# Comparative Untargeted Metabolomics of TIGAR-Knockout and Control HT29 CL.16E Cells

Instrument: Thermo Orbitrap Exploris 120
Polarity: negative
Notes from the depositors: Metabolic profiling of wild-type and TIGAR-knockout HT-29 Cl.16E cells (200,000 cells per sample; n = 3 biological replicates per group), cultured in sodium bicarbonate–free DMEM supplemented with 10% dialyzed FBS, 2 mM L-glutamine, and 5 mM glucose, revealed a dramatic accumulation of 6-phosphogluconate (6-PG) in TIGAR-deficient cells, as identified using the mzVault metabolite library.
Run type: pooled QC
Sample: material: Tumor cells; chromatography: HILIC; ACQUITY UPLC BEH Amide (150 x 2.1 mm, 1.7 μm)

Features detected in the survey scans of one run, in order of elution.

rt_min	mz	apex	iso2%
4.13	87.0088	4.3e5	-
4.13	129.0193	3.5e5	-
4.13	80.9652	3.3e5	-
4.13	87.0451	2.8e5	-
4.13	86.0247	2.2e5	-
4.14	136.8917	4.6e5	-
4.14	132.8679	3.6e5	-
4.14	134.0472	3.0e5	-
4.14	134.8651	2.6e5	-
4.14	146.0458	2.3e5	-
4.14	136.8631	1.0e5	-
4.14	112.0517	8.9e5	-
4.14	152.9958	1.5e5	-
4.15	74.0247	3.5e5	-
4.15	115.0513	1.5e5	-
4.15	94.9773	1.2e5	-
4.15	115.0036	1.2e5	-
4.15	123.9022	6.1e5	-
4.16	85.0296	3.4e5	-
4.17	97.0407	9.2e4	-
4.17	143.0462	9.3e5	-
4.17	96.9776	4.6e5	-
4.17	115.0513	4.2e5	-
4.17	125.0356	3.0e5	-
4.17	98.0247	2.5e5	-
4.17	151.5267	9.1e4	-
4.18	80.9652	3.6e5	-
4.18	91.0221	2.6e5	-
4.18	125.0068	2.3e5	-
4.18	115.0037	1.8e5	-
4.18	74.9908	1.8e5	-
4.18	87.0563	1.6e5	-
4.18	158.0095	9.1e4	-
4.18	84.0091	9.0e4	-
4.19	91.0302	3.2e5	-
4.19	93.0094	3.1e5	-
4.19	119.0235	8.9e4	-
4.19	79.9573	8.4e5	-
4.20	95.9801	7.7e5	-
4.20	89.0428	5.4e5	-
